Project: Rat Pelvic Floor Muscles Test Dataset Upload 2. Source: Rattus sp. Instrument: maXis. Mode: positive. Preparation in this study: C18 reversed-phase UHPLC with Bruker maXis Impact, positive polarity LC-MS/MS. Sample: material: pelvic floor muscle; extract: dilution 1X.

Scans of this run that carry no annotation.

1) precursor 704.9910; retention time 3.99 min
major (>30%): [84.082,86.098,129.104,136.078,260.110]
moderate (10-30%): [70.068,84.046,104.055,110.073,120.082,149.076,187.147,373.197,668.921]

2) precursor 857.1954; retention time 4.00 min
major (>30%): [86.098,104.054,129.104,149.076,187.146,260.111,373.198,726.442,789.995]
moderate (10-30%): [102.057,201.126,215.142,725.950,790.500]

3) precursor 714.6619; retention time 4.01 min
major (>30%): [84.083,86.098,129.104,136.077,187.146,260.110]
moderate (10-30%): [84.046,102.057,104.054,110.073,120.083,149.076,215.143,373.196]

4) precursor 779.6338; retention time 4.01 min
major (>30%): [84.083,86.099,104.054,129.103,187.147,260.112,373.196,725.948]
moderate (10-30%): [70.068,102.056,136.077,149.077,215.143,401.176]

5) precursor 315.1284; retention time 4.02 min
major (>30%): [105.035,149.061]
moderate (10-30%): [97.066,150.064]
minor (<10%): [106.037,113.061,137.058,137.097,158.010,163.110,165.092]

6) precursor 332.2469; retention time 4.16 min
major (>30%): [85.029,149.060]
moderate (10-30%): [105.035,144.101,150.063,332.246]
minor (<10%): [86.033,103.057,106.038,135.117,145.053,153.128,162.112,255.161]

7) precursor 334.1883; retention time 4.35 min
major (>30%): [149.060]
moderate (10-30%): [105.034,150.063]
minor (<10%): [97.065,101.061,109.066,123.080,131.069,137.095,139.076,147.079]

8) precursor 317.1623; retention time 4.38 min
major (>30%): [105.033,149.059]
moderate (10-30%): [150.063]
minor (<10%): [97.067,176.124]

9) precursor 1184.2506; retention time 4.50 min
major (>30%): [86.099,104.055,110.073,129.105,185.170,201.091,213.165,217.089,243.086,261.096,459.168,477.178,590.266,767.461]

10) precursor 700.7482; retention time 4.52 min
major (>30%): [86.101,110.076,120.086,129.108]
moderate (10-30%): [72.085,84.085,131.087,136.082,155.090,185.173,187.152,209.112,226.130,654.391]

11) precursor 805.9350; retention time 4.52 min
major (>30%): [86.101,110.076,120.086,129.108,185.173]
moderate (10-30%): [72.086,84.085,155.088,159.084,213.170,226.129,553.337,654.392,767.483]

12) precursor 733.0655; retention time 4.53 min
major (>30%): [86.101,110.076,120.086,129.108]
moderate (10-30%): [84.085,131.087,136.082,155.088,159.086,185.173,187.153,226.128,553.338,654.391]

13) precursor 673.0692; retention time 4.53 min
major (>30%): [86.100,110.076,120.086,129.108]
moderate (10-30%): [70.069,72.085,84.085,131.087,136.082,155.090,185.173,187.153,226.128,654.389]

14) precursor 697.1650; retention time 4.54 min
major (>30%): [86.100,110.075,120.085,129.107]
moderate (10-30%): [70.069,84.084,131.086,136.081,155.087,159.083,185.172,187.151,209.110,654.386]

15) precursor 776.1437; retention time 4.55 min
major (>30%): [86.100,110.075,120.085,129.106,185.171,654.388]
moderate (10-30%): [84.084,131.086,155.087,187.151,213.168,226.127,553.334,767.477]

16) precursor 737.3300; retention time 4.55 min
major (>30%): [86.100,110.076,120.085,129.107,185.172]
moderate (10-30%): [70.069,84.085,136.080,155.087,159.084,187.151,226.127,553.334,654.387]

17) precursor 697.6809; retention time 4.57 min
major (>30%): [86.100,110.075,120.085,129.106]
moderate (10-30%): [72.085,84.084,131.086,136.081,155.088,185.172,187.150,209.111,553.332,654.385]

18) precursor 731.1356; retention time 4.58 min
major (>30%): [84.085,86.100,110.075,120.085,129.107]
moderate (10-30%): [70.069,136.080,155.087,159.083,185.172,187.151,226.127,553.333,654.386]

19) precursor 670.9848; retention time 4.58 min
major (>30%): [86.100,110.075,120.085,129.107]
moderate (10-30%): [70.069,72.084,84.085,116.075,136.081,155.088,173.135,185.172,187.150,654.385]

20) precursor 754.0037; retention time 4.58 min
major (>30%): [84.084,86.100,110.075,120.085,129.107,136.079]
moderate (10-30%): [70.069,72.085,131.086,155.088,159.095,185.172,201.131,654.387]

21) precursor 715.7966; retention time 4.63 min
major (>30%): [84.046,84.082,86.098,110.073,120.082,129.104,136.077,159.093]
moderate (10-30%): [70.067,72.083,102.056,130.066,201.126,443.270]

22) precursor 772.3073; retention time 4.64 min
major (>30%): [84.046,84.082,86.098,110.073,120.082,129.103,136.077,159.093]
moderate (10-30%): [70.068,72.083,102.056,173.130,201.126,443.268]

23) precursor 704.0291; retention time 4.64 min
major (>30%): [84.046,84.082,86.098,110.073,120.082,129.104,136.077,159.093]
moderate (10-30%): [70.067,72.083,102.056,130.067,213.090,443.270]

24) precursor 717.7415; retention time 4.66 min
major (>30%): [84.083,86.099,110.073,120.083,129.104,136.078,159.094]
moderate (10-30%): [70.068,72.083,84.046,102.057,130.067,183.152,223.112]

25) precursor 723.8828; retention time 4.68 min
major (>30%): [84.082,86.098,110.073,120.082,129.104,136.077,159.094]
moderate (10-30%): [70.068,72.083,84.046,102.056,130.066,183.151,185.167]

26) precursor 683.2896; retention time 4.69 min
major (>30%): [86.098,110.073,120.082,129.104,136.078,159.094]
moderate (10-30%): [70.067,84.047,84.083,102.056,130.067,183.152,211.148,223.112]

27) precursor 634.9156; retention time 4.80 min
major (>30%): [84.082,86.098,110.073,120.082,129.104,136.078]
moderate (10-30%): [70.068,72.082,84.046,131.083,156.078,159.093,185.167,237.137]

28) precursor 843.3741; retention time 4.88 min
major (>30%): [86.098,110.073,120.082,129.104,136.077,159.093]
moderate (10-30%): [70.068,72.083,84.046,84.083,130.067,185.168,201.127,226.122]

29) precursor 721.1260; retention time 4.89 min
major (>30%): [84.083,86.098,110.073,120.082,129.104,136.078,159.093]
moderate (10-30%): [70.067,72.083,130.067,143.120,169.136,201.126,237.138]

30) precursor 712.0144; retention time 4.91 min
major (>30%): [84.083,86.098,110.073,120.083,129.104,136.077,159.093]
moderate (10-30%): [72.083,84.046,104.055,130.067,143.120,169.136,201.126]

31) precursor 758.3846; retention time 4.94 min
major (>30%): [84.083,86.098,110.073,120.082,129.104,136.078,159.094]
moderate (10-30%): [70.068,72.083,84.046,104.055,130.067,201.126,226.123]

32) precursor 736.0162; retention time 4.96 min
major (>30%): [84.082,86.098,110.073,120.082,129.104,130.067,136.077,159.094]
moderate (10-30%): [70.067,84.046,102.057,132.082,183.152,231.127]

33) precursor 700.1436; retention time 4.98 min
major (>30%): [84.083,86.098,110.073,120.082,129.104,130.067,136.077,159.093]
moderate (10-30%): [70.067,84.046,102.057,132.082,183.152,231.128]

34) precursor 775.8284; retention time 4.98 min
major (>30%): [84.083,86.098,110.073,120.082,129.104,136.077,159.093]
moderate (10-30%): [70.068,84.046,130.066,132.082,183.151,200.142,211.147]

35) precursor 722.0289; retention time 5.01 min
major (>30%): [84.083,86.098,110.073,120.082,129.104,136.077,159.093]
moderate (10-30%): [70.067,72.083,84.046,102.056,130.067,132.083,201.126]

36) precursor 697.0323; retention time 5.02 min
major (>30%): [84.083,86.098,110.072,120.082,129.104,136.077,159.094]
moderate (10-30%): [70.067,84.046,102.056,130.066,132.082,201.126,231.124]

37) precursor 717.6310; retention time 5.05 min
major (>30%): [86.098,110.073,120.082,129.104,136.078,159.094]
moderate (10-30%): [70.067,72.083,84.046,84.083,130.066,132.082,183.152,237.139]

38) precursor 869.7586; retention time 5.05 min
major (>30%): [84.083,86.098,110.073,120.082,129.104,136.077,159.094]
moderate (10-30%): [72.083,84.046,104.054,130.067,183.152,201.125,237.137]

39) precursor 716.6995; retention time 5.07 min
major (>30%): [84.082,86.097,110.073,120.082,129.103,136.078,159.093]
moderate (10-30%): [70.067,72.083,84.046,101.072,102.056,130.067,183.151]

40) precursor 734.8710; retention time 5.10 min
major (>30%): [84.082,86.098,110.073,120.083,129.104,130.067,136.077,159.093]
moderate (10-30%): [70.067,72.083,84.046,102.056,185.166,201.127]

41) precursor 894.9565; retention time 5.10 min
major (>30%): [86.098,110.073,120.082,129.104,136.077,159.094]
moderate (10-30%): [72.083,84.047,84.083,101.072,143.120,185.168,201.127,226.123]

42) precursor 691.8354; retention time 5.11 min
major (>30%): [84.083,86.098,110.073,120.082,129.104,136.077,159.093]
moderate (10-30%): [72.083,104.054,131.083,166.062,185.167,201.125,237.136]

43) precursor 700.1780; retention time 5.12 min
major (>30%): [84.082,86.098,110.073,120.082,129.104,136.077,159.093]
moderate (10-30%): [70.067,72.083,84.046,102.057,130.066,132.083,226.123]

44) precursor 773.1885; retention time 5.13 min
major (>30%): [86.098,110.073,120.083,129.104,136.077,159.094]
moderate (10-30%): [70.067,84.046,84.082,102.056,130.066,173.130,183.152,201.126]

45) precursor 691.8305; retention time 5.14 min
major (>30%): [86.098,110.073,120.082,129.104,136.077]
moderate (10-30%): [70.067,72.082,84.046,84.082,131.083,159.092,185.167,201.128,237.137]

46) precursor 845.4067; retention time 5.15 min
major (>30%): [86.098,110.072,120.082,129.103,136.077,159.093]
moderate (10-30%): [70.068,72.083,84.083,102.056,104.055,185.167,201.126,217.085]

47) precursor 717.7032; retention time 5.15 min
major (>30%): [86.098,110.073,120.082,129.104,136.077,159.093]
moderate (10-30%): [70.068,72.083,84.046,84.083,130.066,132.080,183.151,201.125]

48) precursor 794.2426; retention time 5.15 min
major (>30%): [86.098,110.073,120.083,129.104,136.077,159.093]
moderate (10-30%): [70.067,72.083,84.046,84.082,102.056,130.067,226.122,237.138]

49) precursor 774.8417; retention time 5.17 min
major (>30%): [86.098,110.073,120.082,129.103,136.077,159.093]
moderate (10-30%): [70.067,72.083,84.046,84.082,130.066,143.120,183.150,185.168]

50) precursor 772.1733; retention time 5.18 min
major (>30%): [86.098,110.073,120.082,129.104,136.077,159.093]
moderate (10-30%): [70.067,84.046,84.083,130.066,169.136,183.153,185.167,200.142]

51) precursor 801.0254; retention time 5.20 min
major (>30%): [86.098,110.072,120.082,129.104,136.078,159.093]
moderate (10-30%): [70.068,72.083,84.046,84.082,173.130,185.168,201.125,654.367]

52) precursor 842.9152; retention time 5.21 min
major (>30%): [86.098,110.072,120.082,129.104,136.077,159.093]
moderate (10-30%): [70.067,72.083,84.046,84.083,102.056,171.114,185.168,201.126]

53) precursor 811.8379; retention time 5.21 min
major (>30%): [86.098,110.073,120.082,129.103,136.077,159.093]
moderate (10-30%): [70.068,72.083,84.047,84.083,101.072,130.067,143.120,201.126]

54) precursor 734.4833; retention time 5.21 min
major (>30%): [86.098,110.072,120.082,129.104,136.077,159.093]
moderate (10-30%): [70.067,84.046,84.083,102.056,130.066,143.119,185.167,201.126]

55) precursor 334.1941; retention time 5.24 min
major (>30%): [105.035,149.061]
moderate (10-30%): [150.064]
minor (<10%): [106.038,109.065,123.081,259.024]

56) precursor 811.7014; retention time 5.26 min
major (>30%): [84.083,86.098,110.073,120.083,129.103,136.077,159.093]
moderate (10-30%): [70.067,72.083,84.046,101.073,130.066,143.119,226.121]

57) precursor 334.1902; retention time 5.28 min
major (>30%): [149.061]
moderate (10-30%): [105.035,150.064]
minor (<10%): [109.065,123.078,131.075,193.081,231.039]

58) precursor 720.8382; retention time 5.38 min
major (>30%): [86.098,110.072,120.082,129.104,136.077,159.093]
moderate (10-30%): [70.067,84.046,84.082,130.067,132.083,201.126,223.159,226.120]

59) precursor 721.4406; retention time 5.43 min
major (>30%): [86.098,110.073,120.082,129.104,136.076,159.093]
moderate (10-30%): [70.068,72.083,84.046,84.083,130.066,131.083,166.063,185.168]

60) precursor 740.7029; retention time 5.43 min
major (>30%): [84.082,86.098,110.073,120.082,129.104,136.077,159.093]
moderate (10-30%): [70.068,72.083,84.046,131.083,143.121,173.132,201.128]

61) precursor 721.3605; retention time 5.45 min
major (>30%): [84.082,86.098,110.073,120.082,129.104,136.077,159.093]
moderate (10-30%): [84.046,102.056,130.067,131.083,185.167,209.106,237.137]

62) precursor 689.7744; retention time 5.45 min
major (>30%): [86.097,110.072,120.082,129.103,136.077,646.160]
moderate (10-30%): [84.046,84.083,102.057,159.093,185.167,187.144,195.093,237.140]

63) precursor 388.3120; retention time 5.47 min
major (>30%): [85.030,388.311]
moderate (10-30%): [144.103,145.052]
minor (<10%): [86.034,97.066,119.087,123.043,123.080,137.098,149.023,191.183,311.225,312.229]

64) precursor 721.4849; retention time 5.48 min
major (>30%): [84.082,86.098,110.072,120.082,129.103,136.077,159.094]
moderate (10-30%): [70.067,84.046,101.071,185.166,186.127,237.137,251.153]

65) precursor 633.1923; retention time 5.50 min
major (>30%): [633.192]
moderate (10-30%): [86.098,110.071,120.083,129.103,195.089,518.148,573.167,574.178,590.171,591.177,604.184]
minor (<10%): [588.191,619.174]

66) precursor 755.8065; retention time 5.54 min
major (>30%): [84.082,86.098,110.073,120.082,129.103,136.077,159.093]
moderate (10-30%): [70.068,72.084,84.045,130.067,131.082,185.166,237.137]

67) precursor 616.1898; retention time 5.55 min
major (>30%): [557.175,616.190]
moderate (10-30%): [558.177]
minor (<10%): [498.160,555.179,556.182,559.180,614.194]

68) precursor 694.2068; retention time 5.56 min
major (>30%): [616.190,617.193]
moderate (10-30%): [618.195]
minor (<10%): [84.083,86.097,110.073,120.082,129.105,136.078,159.089,557.174,558.183,614.196,615.197]

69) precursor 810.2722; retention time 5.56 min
major (>30%): [616.190,617.193]
moderate (10-30%): [129.104]
minor (<10%): [84.046,84.083,86.098,102.056,110.072,120.082,136.077,159.092,557.174,614.194,618.196]

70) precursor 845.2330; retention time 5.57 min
major (>30%): [129.103,616.190,617.194]
moderate (10-30%): [84.082,86.098,110.073,120.082,136.078,159.094]
minor (<10%): [84.046,155.083,201.126,217.085,618.197]

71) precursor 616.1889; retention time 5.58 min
major (>30%): [557.175,616.190]
moderate (10-30%): [558.177]
minor (<10%): [498.160,543.157,555.179,556.183,559.180,614.194]

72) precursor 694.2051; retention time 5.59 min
major (>30%): [616.190,617.192]
moderate (10-30%): [618.195]
minor (<10%): [86.098,110.073,120.082,129.104,136.078,159.096,557.176,558.177,614.193,615.195]

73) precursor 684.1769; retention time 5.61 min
major (>30%): [521.151,594.179,616.190,656.183,657.184]
moderate (10-30%): [86.099,110.073,120.082,129.104,136.077,522.154,595.186,612.190,626.173]

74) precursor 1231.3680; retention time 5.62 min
major (>30%): [615.182,616.187,1231.374]
moderate (10-30%): [571.192,617.192]
minor (<10%): [86.098,120.082,129.103,498.160,572.198,613.180,614.182,618.193,1229.372]

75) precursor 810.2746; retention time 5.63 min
major (>30%): [616.190,617.193]
moderate (10-30%): [86.098,110.073,120.082,129.104]
minor (<10%): [72.083,84.083,102.057,136.076,159.092,614.192,615.200,618.196]

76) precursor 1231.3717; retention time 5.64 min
major (>30%): [615.183,616.187,1231.371]
moderate (10-30%): [571.193,617.191]
minor (<10%): [86.098,120.083,129.103,136.078,572.192,613.171,614.187,618.196,1229.366]

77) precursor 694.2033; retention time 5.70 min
major (>30%): [616.189,617.193]
moderate (10-30%): [86.098,110.073,120.082,129.103]
minor (<10%): [84.046,136.078,159.092,185.167,195.088,557.175,614.190,618.192]

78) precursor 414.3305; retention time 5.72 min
major (>30%): [85.030,414.330]
moderate (10-30%): [144.103,145.050]
minor (<10%): [81.072,95.086,103.040,123.042,123.083,137.100,193.198,195.094,217.197,235.210]

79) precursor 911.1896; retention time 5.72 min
major (>30%): [86.098,120.082,129.103,136.078,159.093,616.190]
moderate (10-30%): [72.082,84.082,102.056,110.073,141.103,173.130,201.125,207.116]

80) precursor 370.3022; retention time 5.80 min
major (>30%): [85.030,370.300]
moderate (10-30%): [121.101,123.082,144.104,191.183,268.267,311.226]
minor (<10%): [86.033,95.090,97.067,149.135,209.195,269.269]

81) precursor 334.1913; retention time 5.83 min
major (>30%): [105.035,149.061]
moderate (10-30%): [123.081]
minor (<10%): [97.069,109.067,121.103,150.064]

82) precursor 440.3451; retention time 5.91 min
major (>30%): [85.030,440.345]
moderate (10-30%): [144.103,145.051]
minor (<10%): [81.071,86.034,93.071,95.087,103.041,121.101,135.119,163.112,195.091,219.215]

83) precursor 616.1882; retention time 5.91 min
major (>30%): [557.174,616.190]
moderate (10-30%): [558.178,572.161,573.166,614.178]
minor (<10%): [513.143,527.161,528.168,554.150,555.178,559.176,574.168,586.175]

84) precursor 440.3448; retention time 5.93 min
major (>30%): [85.030,440.344]
moderate (10-30%): [144.104,145.050]
minor (<10%): [81.069,86.032,95.087,121.064,123.046,123.083,123.119,137.056,162.117,195.094]

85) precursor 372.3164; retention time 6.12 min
major (>30%): [85.030,372.316]
moderate (10-30%): [144.103,313.242]
minor (<10%): [86.032,95.087,109.102,113.059,145.106,162.116,211.208,229.218,314.246,315.248]

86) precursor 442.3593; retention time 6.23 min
major (>30%): [85.030,442.360]
moderate (10-30%): [144.102,145.050]
minor (<10%): [86.034,95.087,103.041,109.102,121.103,123.043,123.081,147.119,181.085,204.124]

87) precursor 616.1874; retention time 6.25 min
major (>30%): [616.188]
moderate (10-30%): [557.175,558.181,572.162,614.182]
minor (<10%): [123.042,123.082,181.086,195.092,255.121,311.149,540.014,555.168,573.165]

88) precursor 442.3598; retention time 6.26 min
major (>30%): [85.030,442.360]
moderate (10-30%): [144.104,145.051]
minor (<10%): [86.034,95.086,97.066,103.040,109.103,123.043,123.081,137.060,195.088,263.244]

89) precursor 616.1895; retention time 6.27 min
major (>30%): [557.175,616.188]
moderate (10-30%): [558.177]
minor (<10%): [123.041,137.059,179.070,195.089,255.123,540.014,555.177,559.176,572.161,573.165,614.181]

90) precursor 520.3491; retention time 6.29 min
major (>30%): [184.075]
moderate (10-30%): [104.108,520.349]
minor (<10%): [86.097,125.001,185.079,258.113,337.278,502.338]

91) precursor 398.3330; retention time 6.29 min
major (>30%): [85.031,398.332]
moderate (10-30%): [144.106,339.260]
minor (<10%): [97.064,107.088,123.042,123.115,135.082,220.217,237.227,241.144,269.175,283.190]
